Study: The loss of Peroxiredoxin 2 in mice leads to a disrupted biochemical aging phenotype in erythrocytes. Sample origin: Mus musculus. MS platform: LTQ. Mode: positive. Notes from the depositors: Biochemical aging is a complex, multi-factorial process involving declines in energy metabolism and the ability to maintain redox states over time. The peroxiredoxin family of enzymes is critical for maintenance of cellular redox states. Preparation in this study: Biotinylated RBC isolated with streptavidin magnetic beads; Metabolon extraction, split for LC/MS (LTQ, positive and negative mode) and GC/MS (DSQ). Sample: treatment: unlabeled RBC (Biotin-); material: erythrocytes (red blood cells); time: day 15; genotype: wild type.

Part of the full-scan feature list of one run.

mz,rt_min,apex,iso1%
358.8,3.57,2.4e4,-
563.1,3.57,2.0e4,46
371.2,3.57,1.5e4,-
456.3,3.57,1.3e4,-
460.9,3.57,1.1e4,-
455.0,3.57,1.1e4,-
444.9,3.57,9.6e4,-
134.2,3.57,7.8e4,-
289.1,3.57,2.8e4,-
398.2,3.57,2.2e4,-
578.0,3.57,1.9e4,-
381.4,3.57,1.9e4,-
450.7,3.57,1.8e4,-
399.2,3.57,1.7e4,-
453.6,3.57,1.7e4,-
281.1,3.57,1.6e4,-
254.1,3.57,1.5e4,-
609.7,3.57,1.5e4,-
339.2,3.57,1.4e4,-
313.0,3.58,3.1e4,-
298.0,3.58,2.8e4,-
443.9,3.58,2.7e4,-
311.8,3.58,2.5e4,-
296.5,3.58,2.4e4,-
329.4,3.58,2.4e4,-
306.9,3.58,2.2e4,-
268.1,3.58,1.9e4,-
140.2,3.58,1.8e4,-
291.1,3.58,1.7e4,-
310.8,3.58,1.6e4,-
340.2,3.58,1.4e4,-
464.0,3.59,6.7e4,-
357.3,3.59,4.1e4,-
696.3,3.59,2.3e4,-
290.1,3.59,1.7e4,-
265.2,3.59,1.5e4,-
326.5,3.59,1.5e4,-
212.1,3.59,5.1e4,-
138.2,3.59,1.8e4,-
710.4,3.59,1.6e4,45
812.1,3.59,1.2e4,-
364.2,3.60,3.7e4,-
410.0,3.60,2.4e4,-
311.1,3.60,1.6e4,-
412.5,3.61,2.1e4,-
300.1,3.61,2.0e4,-
478.2,3.61,1.2e4,-
344.2,3.62,2.3e4,-
322.3,3.62,1.2e4,-
125.2,3.62,1.2e4,-
288.1,3.62,1.2e4,-
343.2,3.63,3.8e4,-
190.0,3.64,8.6e4,-
119.1,3.64,1.9e4,-
164.1,3.65,5.2e4,-
380.0,3.65,2.7e4,-
425.5,3.65,1.3e4,-
379.2,3.65,5.6e4,-
464.0,3.65,5.1e4,22
378.1,3.65,4.0e4,-
472.2,3.65,1.8e4,35
377.0,3.65,1.3e4,-
740.4,3.65,1.2e4,44
386.4,3.66,5.0e4,21
369.4,3.66,1.5e4,-
410.5,3.67,2.8e4,-
162.1,3.67,2.1e4,-
393.2,3.67,1.4e4,-
308.1,3.67,1.3e4,-
454.0,3.68,1.6e4,-
805.6,3.68,1.1e4,58
410.2,3.69,2.4e4,-
278.2,3.69,2.1e4,-
336.4,3.69,1.1e4,-
319.1,3.71,3.0e4,-
408.9,3.71,2.2e4,-
403.4,3.71,1.2e4,-
401.4,3.72,3.9e4,-
176.1,3.72,2.9e4,-
320.1,3.72,1.5e4,-
378.1,3.72,1.1e4,-
408.3,3.72,5.5e4,-
409.4,3.72,2.6e4,-
261.1,3.72,1.3e4,-
345.3,3.73,1.5e4,-
336.7,3.75,1.3e4,-
121.2,3.75,1.9e4,-
439.2,3.75,1.2e4,-
143.2,3.76,3.3e4,-
160.2,3.76,2.8e4,-
240.1,3.77,4.5e4,-
812.4,3.77,1.1e4,-
423.3,3.77,5.6e4,-
321.2,3.77,4.6e4,-
283.1,3.77,2.0e4,-
262.1,3.77,1.3e4,-
406.2,3.77,1.2e4,-
430.3,3.78,7.4e4,17
415.2,3.78,1.5e4,-
422.3,3.78,1.2e4,-
340.2,3.78,1.2e4,-
190.0,3.79,8.2e4,-
299.0,3.79,6.9e4,-
410.8,3.79,4.9e4,-
290.1,3.79,2.7e4,-
300.1,3.79,2.7e4,-
431.0,3.79,2.2e4,-
284.0,3.79,2.2e4,-
315.2,3.79,2.1e4,-
294.0,3.79,1.6e4,-
414.4,3.79,1.4e4,-
292.0,3.79,1.2e4,-
282.0,3.79,1.2e4,-
328.1,3.79,1.2e4,-
101.2,3.79,5.6e4,-
297.2,3.79,3.8e4,-
312.0,3.79,2.7e4,-
266.0,3.79,2.0e4,-
281.1,3.79,1.7e4,-
163.1,3.80,4.2e4,-
345.2,3.81,1.7e4,-
346.3,3.81,1.5e4,-
425.6,3.81,1.4e4,-
376.1,3.82,6.7e4,-
361.2,3.82,5.7e4,-
383.3,3.82,5.0e4,-
360.3,3.82,4.1e4,-
362.3,3.82,2.6e4,33
384.3,3.82,2.5e4,-
375.3,3.82,2.4e4,-
359.2,3.82,2.2e4,-
382.2,3.82,2.0e4,-
381.3,3.82,1.6e4,-
461.2,3.82,1.1e4,-
319.1,3.82,1.6e4,-
254.1,3.82,1.5e4,-
320.2,3.82,1.1e4,-
334.3,3.82,1.1e4,-
178.1,3.83,3.0e4,-
434.3,3.83,1.2e4,-
428.0,3.83,1.1e4,-
452.4,3.83,5.1e4,-
445.3,3.83,3.4e4,26
100.2,3.83,2.3e4,-
444.0,3.83,1.3e4,-
489.3,3.83,1.2e4,-
436.5,3.83,1.1e4,-
456.0,3.83,1.1e4,-
392.1,3.84,2.7e4,-
454.9,3.84,1.3e4,-
459.5,3.84,1.2e4,-
411.7,3.85,5.3e4,-
458.1,3.86,1.5e4,-
308.2,3.86,1.2e4,-
410.5,3.86,4.5e4,-
805.2,3.87,1.4e4,58
411.0,3.88,4.1e4,-
467.4,3.88,3.5e4,27
233.2,3.88,2.1e4,-
474.4,3.88,4.1e4,-
719.0,3.88,1.7e4,-
476.8,3.89,1.7e4,-
465.8,3.89,1.5e4,-
339.1,3.89,1.2e4,-
474.2,3.90,2.0e4,33
338.0,3.90,1.2e4,-
434.1,3.90,1.2e4,-
124.1,3.91,8.1e4,-
191.1,3.91,2.9e4,-
328.9,3.91,1.2e4,-
411.3,3.92,5.5e4,-
383.3,3.92,2.2e4,-
453.5,3.92,1.7e4,-
189.1,3.92,3.7e4,-
242.1,3.92,3.0e4,-
351.0,3.92,1.2e4,-
211.1,3.93,4.0e4,-
489.3,3.93,2.7e4,-
264.1,3.93,1.7e4,-
805.6,3.93,1.3e4,51
346.3,3.93,1.2e4,-
496.3,3.94,4.0e4,33
498.6,3.94,1.2e4,-
312.1,3.94,1.1e4,-
305.1,3.95,1.3e4,-
403.2,3.95,1.2e4,-
386.2,3.95,1.1e4,-
325.3,3.95,6.9e4,-
321.0,3.95,6.5e4,30
303.2,3.95,5.3e4,-
326.3,3.95,3.3e4,-
304.2,3.95,2.5e4,-
625.9,3.95,1.5e4,55
413.0,3.95,1.5e4,-
318.2,3.96,7.8e4,-
410.1,3.96,3.1e4,-
323.4,3.96,2.9e4,-
300.2,3.96,2.9e4,-
310.2,3.96,2.6e4,-
408.8,3.96,2.2e4,-
